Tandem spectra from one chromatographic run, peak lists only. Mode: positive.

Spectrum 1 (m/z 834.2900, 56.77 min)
775.6003 100
651.6127 15
774.6772 12
184.0682 7
757.2688 5
649.6196 3
791.5447 2

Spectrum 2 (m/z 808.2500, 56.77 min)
237.0778 100
239.0744 71
184.0721 53
238.0785 48
146.9810 17
625.5110 14
240.0753 12
603.5318 7
313.0929 7
311.0967 6
241.0707 5
312.0968 4
163.0587 4
749.4987 4

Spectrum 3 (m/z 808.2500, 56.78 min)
759.2771 100
758.6674 20
749.5917 16
237.0553 9
239.0551 8
238.0618 5
757.5100 3
625.6444 3
184.0001 2

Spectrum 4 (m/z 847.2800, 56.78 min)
706.7609 100
787.6399 73
705.6448 37
788.7067 36
184.0125 29
829.6754 7
801.9742 6
786.7124 6
663.7158 6
662.8077 4
803.5670 4
828.9034 4
664.6443 4
775.6890 3

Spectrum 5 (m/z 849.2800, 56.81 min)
708.8108 100
184.0349 99
789.6559 73
707.6962 37
831.6149 35
772.1212 35
806.5774 30
790.7527 23
503.2406 15
184.9173 14
832.9542 14
643.4984 13
805.5233 12
570.4673 12

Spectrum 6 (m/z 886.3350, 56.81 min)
184.0720 100
100.1116 13
703.5602 11
146.9807 11
243.9132 4
174.8778 4
849.8412 4
627.4635 4
825.5533 4
177.1533 4
91.1142 4
223.2381 3
642.1091 3
609.1210 3

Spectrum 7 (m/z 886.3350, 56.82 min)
826.6466 100
827.6960 91
867.7811 36
868.7380 35
825.6561 27
703.7256 19
701.7402 18
702.6783 10
745.4882 8
184.1072 7
841.8479 6
858.7804 6
547.4998 6
758.7664 5

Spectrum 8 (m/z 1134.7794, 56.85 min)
1116.8640 100
630.7521 27
648.7435 10
972.8291 8
954.7954 6
1117.9180 5
1099.0463 4
810.7241 4
792.7264 4
612.7606 3
971.9196 3
606.6790 2
916.8754 2

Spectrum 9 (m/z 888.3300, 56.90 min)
828.5266 100
184.0647 78
829.6294 44
703.7318 42
869.7804 38
870.8295 34
843.7041 24
704.6589 21
628.7776 12
860.8706 9
851.7382 8
625.7819 8
679.5902 8
784.5817 8

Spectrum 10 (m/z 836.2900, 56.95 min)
776.6398 100
651.6262 99
184.0553 70
777.6487 32
652.5460 16
775.6826 12
653.8144 6
759.3550 5
792.5914 4
818.7875 4
524.5439 3
650.7023 3
748.7225 3
817.8035 2

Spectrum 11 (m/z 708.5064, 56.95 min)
551.3250 100
495.2631 70
607.3876 56
184.0721 25
663.4490 11
185.0758 6
439.2002 5
186.0767 2

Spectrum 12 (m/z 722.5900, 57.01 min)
184.0722 100
185.0759 25
186.0765 11
722.6002 4
598.5494 3

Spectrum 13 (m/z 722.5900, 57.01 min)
184.0480 100
185.0137 33
598.6245 25
186.0806 12

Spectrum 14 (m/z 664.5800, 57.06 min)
608.4565 100
552.3998 14
607.5289 13
609.1438 5
551.4039 3

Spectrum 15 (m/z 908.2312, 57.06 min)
355.0677 100
359.0266 41
285.0081 40
299.0598 32
281.0495 27
341.0163 26
223.0621 17
149.0441 14
225.0415 12
429.0860 10
305.9785 10
184.0725 7
266.9973 6
371.0988 5

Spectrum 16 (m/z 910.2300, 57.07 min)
355.0679 100
357.0650 50
356.0681 40
285.0083 37
359.0270 35
299.0599 30
361.0226 22
341.0137 22
281.0493 21
283.0171 19
223.0620 18
360.0278 14
149.0436 13
287.0039 13

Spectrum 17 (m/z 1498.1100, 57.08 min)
184.0723 100
1297.4843 28
185.0758 19
979.7258 8
1243.9497 7
766.2844 7
202.8582 7
713.3853 7
371.9409 6
482.9866 6
389.4703 6
138.1232 5
266.9167 5

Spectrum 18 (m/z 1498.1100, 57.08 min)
735.5800 100
764.5417 90
763.5240 64
748.7812 61
762.6757 50
750.7527 35
736.6740 33
734.6274 32
737.5887 27
722.9080 23
749.7551 22
919.7302 20
721.6650 20
865.5369 19

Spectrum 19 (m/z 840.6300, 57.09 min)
184.0157 100
185.0173 17
655.6841 4
186.0345 3
781.6082 3

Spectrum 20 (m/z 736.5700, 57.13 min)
184.0722 100
185.0759 25
186.0765 11
124.9991 3

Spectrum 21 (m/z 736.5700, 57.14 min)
184.0405 100
185.0155 32
186.0279 14

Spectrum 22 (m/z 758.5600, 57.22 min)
184.0070 100
698.5331 57
699.5037 37
617.6900 18
596.6770 10
574.5273 6
697.5199 6
503.1927 4
575.5925 3
281.0293 3
740.7797 2
429.0855 2

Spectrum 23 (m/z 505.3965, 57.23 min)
487.4608 100
488.3927 33
445.4348 17
460.3434 14
283.0744 14
447.4327 14
459.4243 13
281.1626 9
417.2977 9
364.4464 8
486.3804 8
363.3297 7
282.0939 7
489.0841 7

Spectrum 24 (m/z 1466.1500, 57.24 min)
746.7046 100
720.6959 96
734.7083 20
760.6957 16
748.6979 12
747.7175 11
1407.2815 10
719.8583 9
903.8073 8
732.6632 8
718.7152 8
929.7795 8
721.6746 4
745.8002 3

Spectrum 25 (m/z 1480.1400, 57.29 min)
746.6926 100
734.6345 64
760.6962 44
720.6692 44
721.6721 19
748.6833 16
903.8030 16
904.7205 11
759.8074 10
917.6998 9
762.6815 8
1421.2264 7
747.4841 6
774.7679 6

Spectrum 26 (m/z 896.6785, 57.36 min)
711.6646 100
878.7324 87
838.6499 84
837.7025 48
314.1477 45
836.7388 33
702.6591 32
879.7991 23
861.9131 20
860.9952 17
612.4481 14
756.6443 13
755.8673 9
809.6451 9

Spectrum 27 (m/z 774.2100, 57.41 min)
237.0825 100
184.0481 69
632.6499 26
371.0910 19
650.6725 18
731.5817 17
355.1000 16
311.0926 15
184.9669 9
429.1486 8
207.0342 8
633.6044 8
459.1690 7
385.0857 5

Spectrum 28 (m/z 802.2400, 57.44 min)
183.9998 100
677.6093 49
758.5640 45
759.5641 33
678.6444 30
184.9859 15
742.5321 11
418.4008 11
660.5637 10
743.4841 9
661.6748 7
783.7689 7
784.8809 7
757.5573 5

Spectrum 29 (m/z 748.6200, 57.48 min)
184.0249 100
184.9968 22
607.7257 11
624.7019 6
186.0912 6
364.2544 2

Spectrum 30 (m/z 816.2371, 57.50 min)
184.0009 100
757.5973 85
773.6279 57
632.7192 49
675.6652 42
758.5918 41
631.6176 41
798.7494 33
774.6016 25
185.0079 24
799.8220 21
676.6698 21
788.4321 13
654.7659 9

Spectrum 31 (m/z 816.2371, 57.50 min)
184.0722 100
185.0760 22
186.0766 19
124.9992 7
187.0799 3

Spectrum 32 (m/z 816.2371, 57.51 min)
184.0475 100
631.6619 38
757.6227 35
185.0203 24
186.0160 24
630.6350 23
797.7661 21
773.6897 20
675.6235 13
798.7513 12
772.6196 11
674.7421 9
187.0322 7
629.6612 5

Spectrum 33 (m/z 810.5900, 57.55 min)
751.5558 100
183.9846 98
750.6259 40
627.5718 14
669.6943 13
749.6499 4
626.5730 4
752.5377 4
625.6881 3
792.7679 2

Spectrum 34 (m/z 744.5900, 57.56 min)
603.6218 100
184.0593 73
684.5986 38
685.5806 22
504.3990 5
683.6057 3
604.5961 2

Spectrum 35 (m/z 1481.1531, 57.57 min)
720.6477 100
762.6492 71
734.6392 15
776.6484 13
747.7521 11
945.7394 10
748.6654 9
719.7773 8
763.6134 7
1423.2006 7
735.6322 6
721.6416 5
746.6354 5
903.8141 4

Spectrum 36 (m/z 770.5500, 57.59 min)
629.6104 100
710.6016 60
711.5594 35
184.0108 22
726.5703 12
628.7699 10
727.5626 6
709.5872 5

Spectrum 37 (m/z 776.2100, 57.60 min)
184.0722 100
237.0778 59
239.0745 18
238.0782 16
185.0758 15
651.5857 12
733.5098 6
164.0074 4
732.4984 4
186.0767 4
311.0969 3
385.2712 3
652.5905 2
634.5226 2

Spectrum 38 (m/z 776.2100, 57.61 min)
392.3062 100
237.0285 97
651.6348 51
183.9960 47
385.2458 38
733.5630 35
239.0171 33
238.0184 31
758.6379 22
732.5651 17
652.6115 16
311.1528 13
373.0881 11
371.0885 11

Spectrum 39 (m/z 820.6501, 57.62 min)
762.6877 100
679.6598 56
184.0406 46
760.6415 43
761.6353 38
777.6172 15
678.7103 13
776.7251 11
635.7040 7
759.7211 6
802.6379 4
677.5314 3
637.6816 2

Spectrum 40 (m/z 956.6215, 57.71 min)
264.2672 100
265.2705 76
266.2734 18
282.2782 13
252.2678 12
253.2704 9
283.2805 9
616.6288 7
184.0713 6
632.6304 6
614.6159 5
708.7159 3
869.1304 3
277.3304 2

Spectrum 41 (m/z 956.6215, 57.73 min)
614.6661 100
632.6993 93
613.7958 61
631.6724 51
264.2231 49
265.2039 33
612.6128 28
616.7145 25
630.6583 22
794.7781 15
938.5967 14
266.2326 10
615.6942 6
602.8466 5

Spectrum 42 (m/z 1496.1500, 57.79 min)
762.6799 100
734.6360 93
776.7010 14
748.6613 14
1437.1749 7
945.7073 6
917.6609 6
762.0693 5
763.6125 5
733.7329 4
735.6266 3
732.6689 2

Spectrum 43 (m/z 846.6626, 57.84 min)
705.6514 100
661.6974 46
787.6746 45
788.6719 21
828.7838 19
184.0591 17
786.8218 8
803.7228 8
667.0963 6
801.8287 4
562.3528 4
769.1007 3
564.3154 3
810.7275 3

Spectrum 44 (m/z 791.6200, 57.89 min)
184.0723 100
185.0761 30
186.0767 19
124.9992 3
187.0802 2

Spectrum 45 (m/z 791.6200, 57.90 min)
184.0062 100
185.0125 35
186.0265 22
748.5974 15
650.5985 14
747.4929 6
649.7034 4
187.0608 3
732.6954 3
773.7366 3
731.6757 2

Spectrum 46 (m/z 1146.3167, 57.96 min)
1112.2454 100
355.0966 29
429.1700 29
430.1651 23
341.0994 17
356.1367 16
1111.0569 13
281.0229 12
445.2294 9
342.1135 9
503.1755 9
371.1768 8
577.1410 6
504.1974 6

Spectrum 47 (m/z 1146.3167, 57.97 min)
1111.3037 100
429.0659 63
355.0502 42
1110.4868 34
341.0052 18
503.1702 18
281.0813 17
445.2003 15
618.7555 8
267.0023 8
577.1504 7
1095.3424 7
371.1416 6
519.2294 6

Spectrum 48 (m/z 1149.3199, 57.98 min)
1114.3564 100
1113.7349 38
429.1587 24
355.1270 18
356.0955 16
430.1764 12
357.2003 12
1112.7716 11
431.1649 8
504.1309 7
341.1222 7
371.1585 7
505.1408 6
1098.1954 6

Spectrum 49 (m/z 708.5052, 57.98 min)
551.3246 100
495.2629 82
607.3871 49
184.0721 35
185.0758 8
663.4490 8
439.2007 7
186.0765 4

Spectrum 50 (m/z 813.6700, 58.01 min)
184.0378 100
753.6277 24
185.0105 18
795.7737 13
794.7515 13
754.6338 10
185.9740 5
752.6886 4
629.5801 3
628.6879 2

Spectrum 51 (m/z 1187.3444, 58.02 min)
806.7913 100
1047.2085 53
1171.2485 52
886.4353 50
746.7723 48
781.8237 44
892.6062 43
1060.4287 42
316.9843 35
968.7938 34
478.5747 31
1013.9492 28
785.9426 27
1128.9457 26

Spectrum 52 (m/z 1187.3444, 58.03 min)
1170.0359 100
1045.9418 80
819.3101 73
762.4778 70
781.7296 62
973.6920 52
873.2102 43
886.2277 41
884.7419 41
1178.0818 41
1151.9935 40
463.3425 40
810.7678 40
1055.0046 40

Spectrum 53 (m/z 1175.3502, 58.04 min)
429.1080 100
1112.2263 86
355.0012 78
341.1176 58
430.1613 47
356.1220 28
504.2507 28
445.1694 23
371.2294 23
342.0395 21
281.1632 17
446.2123 17
503.1935 16
1157.1150 16

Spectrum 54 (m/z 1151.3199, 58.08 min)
1116.2831 100
431.1537 22
1115.1425 20
357.0742 12
430.1459 11
506.2232 11
432.2304 11
355.1622 11
356.0978 11
358.1115 10
429.1920 9
505.2317 7
343.1021 7
281.0307 7

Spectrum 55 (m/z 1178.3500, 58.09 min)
431.1592 100
355.0914 68
283.0845 65
429.2302 61
356.0556 55
357.0414 54
430.1564 54
432.0797 47
1115.4534 46
505.1406 45
359.1454 38
810.6552 38
1160.3020 37
417.1975 34

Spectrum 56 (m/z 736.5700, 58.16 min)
184.0721 100
185.0758 25
186.0764 10
294.3140 3
124.9992 3

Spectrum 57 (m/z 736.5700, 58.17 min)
184.0453 100
184.9931 28
185.9850 11
294.3314 3
590.6904 2

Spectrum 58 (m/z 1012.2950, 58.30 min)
963.2476 100
429.0727 71
503.1501 55
355.0534 38
281.0720 27
977.2988 25
340.9776 20
370.9993 15
445.2365 14
962.2266 13
993.9486 10
955.7080 8
519.1812 8
994.9395 6

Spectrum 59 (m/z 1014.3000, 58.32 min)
965.3656 100
503.2710 46
281.1529 41
979.4310 39
964.4980 31
431.1699 24
355.1713 22
357.1560 20
504.2937 20
342.0699 19
428.8585 19
505.2039 16
430.0253 12
282.1696 12

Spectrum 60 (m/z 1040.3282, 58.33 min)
429.0540 100
503.1213 83
355.0938 49
281.0331 43
963.3214 38
445.1774 28
341.0466 24
977.1565 18
371.1356 17
1022.0520 9
519.1603 9
267.0295 8
248.9773 8
962.3561 7

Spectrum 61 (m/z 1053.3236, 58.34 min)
1035.0712 100
537.4526 49
579.6371 42
1036.0581 41
992.9175 40
745.7324 35
892.7515 35
886.0520 34
428.3345 29
968.0496 26
781.6505 24
762.7804 24
483.4694 23
920.3110 23

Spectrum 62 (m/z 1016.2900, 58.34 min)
967.4429 100
981.3560 50
966.7974 47
505.2320 37
432.1785 32
357.0800 31
431.2175 30
430.2529 26
506.1470 24
343.1710 24
281.1239 22
429.2911 17
433.1445 16
507.2090 16

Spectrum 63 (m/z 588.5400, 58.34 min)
262.2513 100
280.2620 20
250.2508 12
283.2620 7
409.9315 5
406.1736 5
463.6597 5
552.0548 4
499.2339 4
162.9869 4
246.8355 4
111.9577 4
208.8183 4
441.7354 4

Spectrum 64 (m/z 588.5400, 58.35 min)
553.5970 100
570.7104 60
314.2494 51
315.2239 38
571.5287 34
262.2697 30
313.1922 25
326.3859 4
551.6959 3
558.6511 3
569.6415 2
543.5114 2

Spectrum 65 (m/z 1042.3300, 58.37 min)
280.9815 100
965.1571 81
979.4303 79
431.2150 78
503.1853 74
504.1879 71
429.0958 60
505.2457 50
430.1523 44
355.1263 42
343.0997 39
357.1858 30
266.9629 27
445.1799 25

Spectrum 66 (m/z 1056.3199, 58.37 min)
433.3170 100
1038.0479 31
434.3212 28
744.6354 27
743.5189 16
1039.0458 12
645.6381 12
505.2640 12
506.1934 11
341.1160 11
531.5570 9
407.2805 7
786.6437 7
573.6020 6

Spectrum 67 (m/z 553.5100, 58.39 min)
239.2310 100
240.2381 96
123.0688 14
137.0984 11
221.2027 11
241.2069 10
222.2089 9
151.0986 6
125.1163 5
138.0896 5
124.0934 5
165.1236 5
152.1011 4
166.1206 3

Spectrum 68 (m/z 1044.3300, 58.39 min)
967.2169 100
447.2098 80
429.1111 79
430.1216 76
281.0412 74
431.1442 62
981.3772 56
281.9925 43
343.0555 42
356.1263 38
504.1419 38
433.0751 37
356.9938 36
505.2901 36

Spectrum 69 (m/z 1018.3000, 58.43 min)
969.3528 100

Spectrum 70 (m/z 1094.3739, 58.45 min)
1078.8530 100
912.2104 99
845.3950 89
838.6644 87
1077.2574 82
946.0469 81
1050.5249 80
706.6071 79
792.9525 65
1036.4735 64
841.0637 63
1042.1521 60
920.8875 56
1021.9060 53

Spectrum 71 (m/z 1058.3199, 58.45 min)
1039.9902 100
434.3018 44
433.3052 41
1041.0175 36
435.4027 24
457.3156 24
1022.1370 23
647.6031 17
1009.4530 17
744.7825 17
1000.5763 17
997.8964 12
646.6805 12
816.6821 12

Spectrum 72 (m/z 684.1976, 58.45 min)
359.0275 100
341.0169 66
355.0691 50
221.0837 40
149.0444 39
225.0421 36
285.0088 29
429.0876 23
239.0942 20
299.0609 17
360.0280 15
281.0504 14
400.9837 13
342.0176 10

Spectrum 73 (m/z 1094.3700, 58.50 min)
608.8761 100
1077.0536 96
1062.8352 70
1034.8726 63
722.7544 52
651.6318 43
583.6949 41
969.0656 39
1004.8180 36
401.0303 32
475.5765 32
993.9891 31
784.7241 30
935.0214 28

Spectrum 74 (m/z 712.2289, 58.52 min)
266.2827 100
294.3138 27
429.0750 5
445.0152 5
273.8161 4
216.1792 4
492.4908 4
134.0114 4
324.0269 4
103.8800 4
115.0048 4
528.4943 4
234.9290 4
231.2569 4

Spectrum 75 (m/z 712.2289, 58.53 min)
266.2296 100
429.1643 52
294.3182 32
693.6327 22
666.6437 16
593.2424 16
667.4691 15
694.7903 14
425.8763 12
439.4113 11
587.5217 11
592.0908 10
551.5554 10
355.1886 9

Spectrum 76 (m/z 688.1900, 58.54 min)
361.0241 100
343.0134 57
357.0653 54
360.0273 39
149.0440 38
362.0244 36
363.0220 36
431.0842 32
223.0795 30
221.0830 28
359.0320 27
225.0418 27
227.0378 24
345.0113 23

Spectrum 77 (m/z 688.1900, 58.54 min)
431.1092 100
433.1046 92
432.1320 64
430.1169 24
671.5848 20
357.0843 20
343.0337 18
429.0971 15
359.0673 11
358.0714 9
356.0667 8
345.0351 7
355.1185 7
343.9827 7

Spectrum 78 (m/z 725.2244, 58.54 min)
146.9809 100
579.5304 33
601.5122 23
600.5689 11
542.4902 10
120.9647 9
164.0074 8
361.2725 8
184.0721 7
145.9952 6
666.4722 5
331.1233 5
445.1194 5
677.6821 5

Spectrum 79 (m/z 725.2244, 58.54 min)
601.5648 100
364.2432 31
365.2544 25
681.5195 20
600.6388 20
682.5934 12
579.5989 11
627.5632 10
666.4973 9
362.2654 8
707.6095 7
361.3544 7
680.5708 4
706.7036 4

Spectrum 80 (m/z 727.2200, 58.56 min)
602.5696 100
683.5616 88
603.5988 47
365.3439 42
684.6577 35
364.3561 34
709.6942 28
629.6501 23
682.5216 23
552.6938 17
453.4235 17
667.6182 17
708.5811 16
551.8558 14

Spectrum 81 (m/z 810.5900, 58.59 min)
751.5999 100
627.6046 19
750.8987 11
184.0073 7
752.4376 5
669.6326 3

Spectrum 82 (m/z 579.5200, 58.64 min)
266.2502 100
265.2819 76
240.2310 46
239.2178 43
267.2332 33
248.2087 27
247.2300 22
322.3055 21
314.2790 19
321.3222 13
135.0670 13
241.2287 12
149.0814 11
313.3062 11

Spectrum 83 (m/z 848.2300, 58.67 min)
237.0169 100
707.7195 25
311.0475 13
371.0806 12
355.0339 12
184.0018 9
206.9753 9
445.0720 8
804.7644 7
429.0897 7
459.1543 7
706.6379 6
385.1534 5
281.0222 5

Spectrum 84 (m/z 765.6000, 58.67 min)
184.0722 100
185.0759 34
186.0766 26
124.9991 7
187.0799 3

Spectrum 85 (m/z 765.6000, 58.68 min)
183.9923 100
184.9888 41
186.0620 29
624.5811 5
187.0437 3

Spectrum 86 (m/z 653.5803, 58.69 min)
356.2741 100
576.5375 100
380.2333 99
355.2480 73
379.2552 70
548.6166 22
636.5402 19
635.5814 18
341.2680 18
408.3158 16
264.1683 13
313.1996 13
407.3560 11
263.1829 11

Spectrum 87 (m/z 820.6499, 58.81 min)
777.6409 100
679.6389 93
761.6437 63
762.6971 54
184.0290 33
760.6367 24
635.6971 19
776.7299 14
802.7552 13
678.6498 12
778.6034 6
775.9042 6
697.7574 5
634.8438 5

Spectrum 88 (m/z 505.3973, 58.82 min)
487.5060 100
447.3583 28
460.3340 18
488.3964 17
445.4078 14
489.1169 13
375.2037 11
283.1208 10
486.4621 10
469.4326 9
281.1420 9
446.3303 8
459.4192 8
417.1782 6

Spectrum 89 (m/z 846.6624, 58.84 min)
184.0721 100
705.5742 40
164.0073 28
683.5925 22
120.9655 18
803.5455 3
100.1118 3
95.0854 2
185.0729 2
124.9984 2

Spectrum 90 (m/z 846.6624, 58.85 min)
705.6462 100
803.6205 90
661.6749 41
787.6748 18
828.7040 14
184.0292 12
788.6750 9
723.5962 8
786.7534 5
783.9006 4
804.6554 3
706.5281 3
801.9202 3
564.3612 3

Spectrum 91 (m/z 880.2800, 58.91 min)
237.0777 100
238.0781 25
239.0743 22
311.0959 6
163.0595 4
223.0624 3
313.0930 2

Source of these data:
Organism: Mus musculus
Acquired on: LTQ Orbitrap Velos
Time: 7 days
Method: lipidomics LC-MS/MS positive mode, LTQ Orbitrap Velos
Material: lung
Project: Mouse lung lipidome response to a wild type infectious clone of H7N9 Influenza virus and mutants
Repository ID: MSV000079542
